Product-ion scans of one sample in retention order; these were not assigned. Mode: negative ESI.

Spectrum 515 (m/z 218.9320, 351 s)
126.9058: 1.00
174.8426: 0.06
218.9317: 0.12

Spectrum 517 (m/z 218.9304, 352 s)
126.9050: 1.00
174.8394: 0.15
218.9310: 0.25

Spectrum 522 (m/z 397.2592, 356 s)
123.0419: 0.40
126.9047: 0.79
222.0881: 0.69
272.9916: 0.40
397.2570: 1.00

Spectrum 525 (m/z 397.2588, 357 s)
126.9088: 0.22
397.2579: 1.00

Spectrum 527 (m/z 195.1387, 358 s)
195.1384: 1.00

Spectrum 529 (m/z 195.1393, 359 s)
167.1432: 0.88
195.1383: 1.00

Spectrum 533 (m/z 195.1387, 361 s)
195.1399: 1.00

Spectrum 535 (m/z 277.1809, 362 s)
189.9946: 0.41
205.1605: 1.00
218.9308: 0.56
277.1801: 0.61

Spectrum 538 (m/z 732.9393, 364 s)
126.9049: 1.00

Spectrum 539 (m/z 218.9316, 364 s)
126.9050: 1.00
218.9312: 0.09

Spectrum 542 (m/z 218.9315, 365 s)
126.9053: 1.00
174.8413: 0.05
177.0045: 0.04
218.9297: 0.10

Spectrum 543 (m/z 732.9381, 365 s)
126.9052: 1.00
207.0622: 0.02
242.9614: 0.02
276.7996: 0.02

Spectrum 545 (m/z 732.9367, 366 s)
126.9051: 1.00
184.8181: 0.01

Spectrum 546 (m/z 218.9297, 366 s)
126.9047: 1.00
174.8396: 0.08
218.9296: 0.08

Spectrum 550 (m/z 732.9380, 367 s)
116.9269: 0.02
126.9050: 1.00
361.2039: 0.01

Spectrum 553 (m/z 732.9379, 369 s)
126.9048: 1.00
276.7990: 0.01

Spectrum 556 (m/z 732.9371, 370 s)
116.9288: 0.02
126.9046: 1.00
276.7996: 0.01
279.0482: 0.01

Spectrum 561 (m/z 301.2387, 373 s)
247.2622: 0.20
301.2401: 1.00

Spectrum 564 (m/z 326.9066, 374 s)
172.8440: 1.00

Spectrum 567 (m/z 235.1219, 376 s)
149.0975: 0.83
177.0905: 1.00

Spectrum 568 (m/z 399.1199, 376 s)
126.9048: 0.48
236.0574: 0.93
237.0603: 0.32
270.0984: 0.32
325.0840: 0.29
340.1035: 0.37
341.0761: 0.62
342.0821: 0.31
384.0945: 0.42
399.1151: 1.00

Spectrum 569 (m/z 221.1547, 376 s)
221.1532: 1.00

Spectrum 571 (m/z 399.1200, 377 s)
136.0775: 0.55
178.0120: 0.37
236.0589: 1.00
340.1079: 0.31
341.0762: 0.69
384.1006: 0.35
399.1182: 0.50

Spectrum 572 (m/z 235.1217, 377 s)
203.0719: 0.51
218.0948: 0.95
235.1221: 1.00

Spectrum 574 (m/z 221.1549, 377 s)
221.1532: 1.00

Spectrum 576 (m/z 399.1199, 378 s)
126.9035: 0.26
136.0777: 0.45
178.0088: 0.24
236.0587: 1.00
237.0612: 0.37
280.0776: 0.28
313.0826: 0.24
324.1104: 0.23
326.0865: 0.31
341.0773: 0.47
342.0772: 0.24
384.0931: 0.26
399.1189: 0.88

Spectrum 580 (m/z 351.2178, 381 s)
126.9041: 0.26
188.9355: 0.29
221.1545: 0.26
235.1223: 0.33
257.1870: 0.22
257.1977: 0.27
351.2140: 1.00

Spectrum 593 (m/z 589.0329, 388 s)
126.9047: 1.00

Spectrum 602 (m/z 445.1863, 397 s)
126.9052: 1.00
315.1337: 0.38

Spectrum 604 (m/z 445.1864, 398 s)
126.9046: 1.00
365.1643: 0.63

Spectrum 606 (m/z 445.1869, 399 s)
126.9058: 1.00
367.1588: 0.75

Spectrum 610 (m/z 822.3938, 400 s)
126.9048: 1.00
270.0904: 0.25
408.7398: 0.14
410.7361: 0.63
412.7310: 0.78
415.7184: 0.13
422.8045: 0.14
502.7196: 0.20
504.7199: 0.27

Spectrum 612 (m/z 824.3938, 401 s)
126.9050: 0.78
314.8938: 0.14
410.7403: 0.31
412.7339: 1.00
414.7289: 0.55
502.7304: 0.24
504.7245: 0.21

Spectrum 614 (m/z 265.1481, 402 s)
265.1300: 0.58
265.1477: 1.00

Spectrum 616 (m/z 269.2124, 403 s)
127.1146: 0.18
269.2126: 1.00

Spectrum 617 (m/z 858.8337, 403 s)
116.9255: 0.03
126.9055: 1.00

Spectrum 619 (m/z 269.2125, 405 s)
168.9929: 0.12
269.2132: 1.00

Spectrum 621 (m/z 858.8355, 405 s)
126.9051: 1.00

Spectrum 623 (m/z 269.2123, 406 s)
269.2128: 1.00

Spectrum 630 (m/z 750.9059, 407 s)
126.9050: 1.00

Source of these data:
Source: Asparagopsis taxiformis
Mass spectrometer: Bruker timsTOF
Study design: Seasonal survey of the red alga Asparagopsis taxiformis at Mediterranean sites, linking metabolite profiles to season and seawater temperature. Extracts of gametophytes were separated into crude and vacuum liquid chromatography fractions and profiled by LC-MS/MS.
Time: Fall
Sampling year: 2021
Material: gametophyte thalli
Sample: site: Shikmona; chromatography: Reversed phase; Phenomenex Kinetex C18 (50 x 2.1mm,1.7um)
Data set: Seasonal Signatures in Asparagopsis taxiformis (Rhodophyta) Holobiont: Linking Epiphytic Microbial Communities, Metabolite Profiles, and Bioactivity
